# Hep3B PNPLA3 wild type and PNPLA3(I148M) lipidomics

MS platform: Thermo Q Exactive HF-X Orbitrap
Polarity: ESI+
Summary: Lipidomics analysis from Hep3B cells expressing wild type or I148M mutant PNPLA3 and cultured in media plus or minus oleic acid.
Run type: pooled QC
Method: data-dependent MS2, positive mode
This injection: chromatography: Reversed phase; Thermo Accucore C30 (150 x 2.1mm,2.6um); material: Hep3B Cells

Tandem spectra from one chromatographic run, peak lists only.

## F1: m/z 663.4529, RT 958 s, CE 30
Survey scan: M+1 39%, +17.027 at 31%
{"mz_values": [57.9423, 100.1123, 120.0612, 156.9847, 169.0744, 302.7875, 364.3571, 381.3830, 439.2019, 495.2646, 569.2062, 645.6313], "intensity_values": [12, 24, 12, 12, 11, 65, 29, 100, 32, 83, 13, 16]}

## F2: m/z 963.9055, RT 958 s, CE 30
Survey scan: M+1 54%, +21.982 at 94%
{"mz_values": [71.0001, 100.1123, 107.0541, 107.1322, 116.8737, 141.9471, 218.1371, 299.8941, 302.7888, 304.0148, 347.3733, 364.3578, 381.3831, 412.7678, 557.4196, 608.2683, 645.6272, 807.2431], "intensity_values": [10, 21, 9, 13, 11, 11, 12, 10, 44, 11, 13, 25, 100, 14, 11, 12, 53, 12]}

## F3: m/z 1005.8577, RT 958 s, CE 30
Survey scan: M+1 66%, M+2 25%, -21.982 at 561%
{"mz_values": [77.8709, 91.9348, 208.1423, 213.9018, 225.7735, 260.2800, 302.7876, 348.8335, 380.2281, 561.8849, 612.2628, 647.2109, 705.5870, 1005.8548], "intensity_values": [9, 11, 10, 10, 11, 11, 36, 11, 11, 15, 12, 11, 39, 100]}

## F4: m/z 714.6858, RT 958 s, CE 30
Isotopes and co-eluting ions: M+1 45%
{"mz_values": [98.9933, 105.0701, 172.0189, 176.0647, 186.9345, 244.8990, 302.7986, 386.3409, 386.6783, 419.1776, 452.7275, 478.7162, 643.5850], "intensity_values": [15, 19, 11, 13, 12, 12, 29, 100, 13, 15, 12, 14, 15]}

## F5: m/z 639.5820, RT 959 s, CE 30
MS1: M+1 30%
{"mz_values": [66.0214, 88.9627, 290.7332, 302.7921, 409.0839, 432.5305, 542.3907], "intensity_values": [39, 40, 44, 100, 46, 49, 54]}

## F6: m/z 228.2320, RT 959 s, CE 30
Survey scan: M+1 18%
{"mz_values": [62.0877, 116.8932, 149.0595, 202.1259, 228.2319], "intensity_values": [10, 7, 38, 7, 100]}

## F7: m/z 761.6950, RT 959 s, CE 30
{"mz_values": [83.0388, 92.1303, 147.1860, 184.0731, 185.0765, 186.2368, 302.7950, 308.8947, 384.3273, 535.7562, 686.9672, 744.2106], "intensity_values": [4, 4, 4, 100, 11, 5, 14, 4, 6, 6, 5, 5]}

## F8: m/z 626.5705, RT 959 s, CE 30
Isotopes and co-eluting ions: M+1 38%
{"mz_values": [101.0285, 117.0346, 199.1810, 236.9167, 302.7830, 302.8040, 376.3662, 377.3058, 412.1945], "intensity_values": [25, 29, 27, 29, 100, 58, 30, 33, 31]}

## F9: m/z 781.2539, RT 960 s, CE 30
{"mz_values": [148.1423, 173.8665, 181.8743, 206.1194, 258.9349, 302.7828, 302.8007, 381.8703], "intensity_values": [66, 61, 67, 76, 70, 85, 100, 60]}

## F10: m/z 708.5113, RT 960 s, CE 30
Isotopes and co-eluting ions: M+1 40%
{"mz_values": [73.9290, 199.9044, 265.0895, 302.7891, 488.8404, 495.2670, 545.2697, 551.3281, 607.3912], "intensity_values": [13, 17, 15, 55, 15, 100, 15, 51, 16]}

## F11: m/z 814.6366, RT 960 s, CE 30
{"mz_values": [86.0968, 184.0730, 185.0765], "intensity_values": [4, 100, 11]}

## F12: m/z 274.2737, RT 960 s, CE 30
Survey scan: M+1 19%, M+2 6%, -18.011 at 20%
{"mz_values": [55.0563, 59.9102, 62.0411, 164.9337, 211.8078, 211.8200, 256.2630, 274.2735], "intensity_values": [2, 2, 3, 2, 3, 15, 3, 100]}

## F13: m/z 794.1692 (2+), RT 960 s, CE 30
{"mz_values": [114.0516, 145.2710, 184.0730, 184.8272, 190.4300, 212.3395, 212.3516, 284.6595, 363.5472, 456.1237, 542.3860, 734.5930, 737.7209], "intensity_values": [21, 21, 50, 21, 21, 100, 53, 23, 23, 27, 24, 27, 24]}

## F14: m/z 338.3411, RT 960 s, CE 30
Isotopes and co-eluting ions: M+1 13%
{"mz_values": [60.9302, 77.9829, 100.0003, 100.0907, 109.0996, 302.7880], "intensity_values": [27, 28, 31, 28, 28, 100]}

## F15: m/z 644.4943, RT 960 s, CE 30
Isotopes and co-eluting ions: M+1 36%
{"mz_values": [53.0556, 65.9610, 89.0601, 133.0858, 232.7973, 302.8007, 411.9862, 431.5154, 455.4366, 491.1007, 592.8237], "intensity_values": [40, 36, 100, 63, 35, 58, 36, 36, 41, 40, 44]}

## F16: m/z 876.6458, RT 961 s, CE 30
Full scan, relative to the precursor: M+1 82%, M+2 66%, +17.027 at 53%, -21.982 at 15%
{"mz_values": [72.0112, 98.9370, 150.9554, 184.0732, 231.7612, 302.7980, 347.8001, 365.8826, 678.6950, 703.2572], "intensity_values": [28, 26, 24, 43, 23, 100, 26, 29, 29, 34]}

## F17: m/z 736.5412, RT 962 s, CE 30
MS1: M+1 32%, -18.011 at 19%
{"mz_values": [72.9100, 74.0969, 120.9537, 256.3019, 302.7964, 329.7335, 417.0903, 613.2997, 679.9719], "intensity_values": [28, 100, 23, 21, 65, 23, 27, 23, 25]}

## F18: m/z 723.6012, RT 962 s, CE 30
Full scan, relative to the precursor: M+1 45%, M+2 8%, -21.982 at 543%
{"mz_values": [60.9453, 67.0155, 71.0954, 80.9170, 85.9893, 148.1320, 273.8967, 302.7948, 495.2642, 551.3284, 675.6494, 701.3790, 723.5989], "intensity_values": [4, 4, 4, 5, 4, 5, 4, 19, 14, 5, 5, 6, 100]}

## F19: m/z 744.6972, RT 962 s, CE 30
{"mz_values": [60.9366, 62.0793, 74.0969, 101.9193, 210.8625, 302.7923, 384.3256, 386.3405, 472.8722], "intensity_values": [9, 11, 9, 9, 100, 26, 27, 30, 9]}

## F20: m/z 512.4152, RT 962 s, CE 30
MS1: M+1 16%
{"mz_values": [81.0316, 89.0602, 124.9914, 125.9588, 133.0855, 157.8090, 302.7928, 349.3044, 432.3766, 446.2976, 501.1647], "intensity_values": [18, 29, 16, 18, 35, 18, 100, 23, 19, 20, 25]}

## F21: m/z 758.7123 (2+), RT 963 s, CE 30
{"mz_values": [120.5512, 136.4628, 146.7785, 159.8264, 184.0731, 239.0946, 263.5662, 297.3683, 299.0618, 302.7800, 302.8012, 342.7438, 344.9744, 352.5043, 359.0279, 377.9591, 384.3242, 401.3525, 414.3712, 538.3732, 608.1711, 676.6873, 703.2798, 754.2234, 1279.3538, 1296.0514, 1467.0782, 1490.7742], "intensity_values": [10, 9, 9, 12, 100, 9, 9, 8, 41, 23, 24, 9, 11, 10, 21, 9, 22, 12, 12, 10, 9, 9, 16, 13, 11, 10, 11, 11]}

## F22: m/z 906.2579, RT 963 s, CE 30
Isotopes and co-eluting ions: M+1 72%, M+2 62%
{"mz_values": [74.0456, 136.9754, 191.9297, 199.9877, 202.2246, 209.9081, 302.7787, 302.7982, 335.8437, 355.0709, 359.0267, 470.9789], "intensity_values": [33, 38, 34, 35, 30, 39, 61, 100, 37, 44, 72, 37]}

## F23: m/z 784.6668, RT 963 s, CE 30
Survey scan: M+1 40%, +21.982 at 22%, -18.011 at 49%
{"mz_values": [63.9326, 80.0663, 123.0357, 131.1414, 184.0732, 193.0521, 200.1590, 236.2368, 239.1805, 302.7944, 330.0996, 458.1147], "intensity_values": [20, 20, 23, 19, 86, 19, 22, 100, 19, 30, 19, 24]}

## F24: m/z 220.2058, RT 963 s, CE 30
{"mz_values": [62.0745, 166.8355, 199.1036, 210.9523, 220.2056], "intensity_values": [11, 10, 7, 70, 100]}

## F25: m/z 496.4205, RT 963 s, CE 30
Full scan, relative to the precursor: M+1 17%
{"mz_values": [89.0599, 119.9426, 133.0856, 210.9131, 210.9366, 278.9294, 302.7923, 403.0268, 438.7650], "intensity_values": [42, 30, 33, 31, 100, 29, 45, 32, 30]}

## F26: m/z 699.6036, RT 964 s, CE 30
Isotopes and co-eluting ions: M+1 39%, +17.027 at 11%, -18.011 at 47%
{"mz_values": [68.9543, 105.0699, 122.8638, 143.9776, 147.1540, 302.7882, 358.3115, 384.3248, 400.3186, 627.4192, 687.1006], "intensity_values": [20, 30, 23, 20, 19, 100, 25, 56, 25, 21, 25]}

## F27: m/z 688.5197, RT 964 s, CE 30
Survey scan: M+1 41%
{"mz_values": [86.8818, 89.0600, 133.0860, 145.0050, 165.8371, 231.7853, 269.3247, 276.8461, 300.2448, 302.7838, 467.5094], "intensity_values": [34, 62, 35, 34, 33, 34, 36, 33, 40, 100, 34]}

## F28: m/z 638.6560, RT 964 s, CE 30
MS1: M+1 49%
{"mz_values": [170.8199, 181.8752, 199.8955, 302.7873, 310.3096, 327.3370], "intensity_values": [27, 28, 26, 38, 100, 49]}

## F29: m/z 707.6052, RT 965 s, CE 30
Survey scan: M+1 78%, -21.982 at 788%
{"mz_values": [145.8461, 151.0247, 207.0819, 298.8935, 577.2483, 707.6044], "intensity_values": [11, 12, 15, 11, 13, 100]}

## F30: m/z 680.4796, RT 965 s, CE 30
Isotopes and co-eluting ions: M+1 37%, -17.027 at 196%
{"mz_values": [78.9667, 242.2072, 284.3562, 302.7953, 312.7075, 349.8983, 388.0025, 495.2609, 551.3300, 596.5213, 607.3015], "intensity_values": [57, 58, 69, 100, 70, 65, 64, 71, 95, 67, 73]}

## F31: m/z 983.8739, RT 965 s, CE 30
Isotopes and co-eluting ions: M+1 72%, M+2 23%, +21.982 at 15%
{"mz_values": [105.0697, 117.0699, 131.0854, 145.1015, 215.1788, 302.7869, 355.2995, 367.2984, 384.3252, 401.3523, 455.9503, 602.2077, 622.7578, 662.8506, 701.6402, 768.0945, 831.9375, 945.8858, 953.9995], "intensity_values": [2, 4, 3, 3, 3, 7, 11, 6, 100, 30, 2, 2, 2, 2, 3, 2, 3, 2, 2]}

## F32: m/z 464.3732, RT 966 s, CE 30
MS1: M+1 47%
{"mz_values": [64.0257, 71.0861, 82.9726, 128.9691, 134.8346, 171.1380, 237.8684, 302.7864, 414.0365, 414.0705], "intensity_values": [31, 34, 34, 32, 31, 39, 35, 100, 36, 42]}

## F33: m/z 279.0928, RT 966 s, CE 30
{"mz_values": [58.9640, 58.9964, 149.0232, 176.9383, 203.1728, 227.8674, 279.0929], "intensity_values": [5, 5, 19, 5, 4, 5, 100]}

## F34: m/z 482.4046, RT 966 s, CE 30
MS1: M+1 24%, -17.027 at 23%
{"mz_values": [51.0507, 89.0600, 133.0856, 139.1227, 180.0699, 302.7818, 302.8036], "intensity_values": [28, 71, 44, 29, 28, 100, 69]}

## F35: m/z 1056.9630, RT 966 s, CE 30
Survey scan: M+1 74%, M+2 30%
{"mz_values": [74.0969, 114.9391, 169.0897, 204.9001, 302.7948, 384.3251, 459.3883, 640.0521, 712.3151, 946.6578], "intensity_values": [45, 13, 13, 13, 100, 32, 14, 15, 33, 15]}

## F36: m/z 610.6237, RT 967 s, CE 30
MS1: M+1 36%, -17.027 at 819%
{"mz_values": [80.8874, 115.1310, 169.8705, 214.1385, 214.1497, 214.1586, 302.7901, 355.1122, 383.0963, 409.8272, 579.2968], "intensity_values": [54, 47, 56, 100, 79, 49, 82, 53, 54, 55, 55]}

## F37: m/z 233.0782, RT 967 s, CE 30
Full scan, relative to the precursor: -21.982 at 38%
{"mz_values": [162.9833, 174.9284, 197.1562, 233.0784], "intensity_values": [27, 24, 23, 100]}

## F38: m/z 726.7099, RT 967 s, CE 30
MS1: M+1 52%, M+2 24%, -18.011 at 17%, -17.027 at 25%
{"mz_values": [57.9037, 70.9381, 200.7863, 275.2769, 302.7939, 381.3843, 384.3250, 385.3284, 422.0523, 645.6295, 664.3441, 699.0881], "intensity_values": [47, 46, 52, 46, 87, 100, 62, 100, 60, 57, 60, 59]}

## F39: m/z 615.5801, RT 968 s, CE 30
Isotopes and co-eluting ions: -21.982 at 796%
{"mz_values": [116.0210, 302.7862, 324.3048, 467.1832, 560.8564, 615.5792], "intensity_values": [9, 14, 12, 10, 11, 100]}

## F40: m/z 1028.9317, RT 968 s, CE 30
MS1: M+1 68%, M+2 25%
{"mz_values": [110.0193, 166.9469, 190.1734, 209.9331, 219.9264, 255.9724, 267.2526, 302.7946, 310.7866, 313.3133, 355.2981, 367.2968, 384.3251, 385.3277, 391.6744, 401.3520, 419.6675, 421.6726, 474.3788, 612.7944, 701.2797], "intensity_values": [3, 3, 3, 4, 3, 3, 3, 11, 4, 4, 6, 4, 100, 3, 3, 39, 4, 4, 3, 4, 6]}

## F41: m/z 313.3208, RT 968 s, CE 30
{"mz_values": [91.0544, 100.9595, 136.9119, 142.1587, 149.0231, 159.8825, 160.9838, 172.1693, 188.8001, 267.0160, 302.7817, 302.8019, 313.3203], "intensity_values": [52, 25, 24, 70, 29, 34, 23, 100, 25, 22, 56, 48, 88]}

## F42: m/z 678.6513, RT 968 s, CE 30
{"mz_values": [75.0870, 120.1578, 148.0429, 174.1609, 176.9150, 250.2519, 300.8513, 302.7952, 597.3030], "intensity_values": [28, 29, 27, 30, 27, 74, 35, 100, 27]}

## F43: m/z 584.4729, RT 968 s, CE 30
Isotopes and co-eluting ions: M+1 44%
{"mz_values": [52.9996, 67.9548, 87.0603, 89.0600, 92.9262, 110.9056, 133.0855, 275.8225, 302.7924, 309.9965], "intensity_values": [48, 46, 50, 100, 48, 45, 98, 50, 98, 55]}

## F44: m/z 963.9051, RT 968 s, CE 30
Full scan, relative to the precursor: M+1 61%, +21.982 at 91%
{"mz_values": [100.1123, 165.0006, 214.9449, 230.2588, 249.0475, 262.8093, 282.9697, 332.7723, 364.3558, 381.3834, 408.4750, 645.6266], "intensity_values": [21, 12, 31, 15, 12, 14, 12, 15, 28, 100, 16, 43]}

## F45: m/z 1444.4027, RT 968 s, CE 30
{"mz_values": [144.9952, 190.0070, 285.0090, 299.0600, 302.7940, 355.0692, 359.0272, 390.1269, 394.8263, 405.9562, 492.0422, 496.2108, 1154.0297], "intensity_values": [30, 34, 78, 67, 100, 48, 71, 31, 32, 32, 36, 31, 32]}

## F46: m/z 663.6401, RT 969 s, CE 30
{"mz_values": [51.9947, 100.1124, 223.9913, 247.0423, 292.9818, 302.7952, 335.0254, 364.3571, 381.3838, 406.2260, 439.2021, 495.2654, 551.3287], "intensity_values": [9, 27, 11, 10, 10, 15, 10, 32, 100, 10, 16, 48, 11]}

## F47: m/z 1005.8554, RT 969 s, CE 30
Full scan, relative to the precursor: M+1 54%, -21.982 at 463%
{"mz_values": [98.0564, 141.1190, 186.9009, 237.8376, 285.2881, 302.7922, 528.4083, 587.6189, 627.0220, 700.0227, 701.8669, 705.5898, 740.4958, 764.4880, 1005.8559], "intensity_values": [9, 10, 11, 9, 10, 46, 10, 10, 10, 11, 15, 69, 10, 11, 100]}

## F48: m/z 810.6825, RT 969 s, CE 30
{"mz_values": [74.1023, 86.0968, 87.0796, 146.9816, 147.1639, 184.0731, 262.2529, 302.7946, 397.9196, 572.8613, 626.5801, 627.5873, 642.9880, 698.7540, 707.1484], "intensity_values": [12, 13, 12, 27, 14, 34, 100, 85, 13, 17, 15, 90, 18, 18, 22]}

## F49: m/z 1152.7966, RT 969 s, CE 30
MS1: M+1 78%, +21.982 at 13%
{"mz_values": [102.8781, 102.9174, 104.0022, 119.9809, 135.8263, 163.8832, 252.2685, 264.2679, 302.7945, 374.4171, 518.7841], "intensity_values": [9, 10, 9, 9, 9, 8, 21, 100, 26, 10, 10]}

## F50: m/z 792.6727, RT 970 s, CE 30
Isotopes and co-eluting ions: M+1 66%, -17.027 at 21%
{"mz_values": [71.9988, 155.0676, 178.9311, 184.0732, 185.0760, 200.8194, 250.2526, 262.2524, 280.2629, 302.7863, 307.9613, 329.9526, 353.7649, 383.4022, 579.1589, 680.8273], "intensity_values": [7, 7, 7, 56, 10, 7, 10, 100, 14, 12, 7, 8, 7, 7, 9, 7]}

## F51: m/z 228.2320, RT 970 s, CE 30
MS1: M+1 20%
{"mz_values": [62.0870, 63.9033, 95.0890, 96.0678, 145.8483, 149.0596, 149.0656, 175.1476, 185.0720, 205.0396, 228.2318], "intensity_values": [10, 7, 6, 6, 7, 37, 6, 8, 6, 10, 100]}
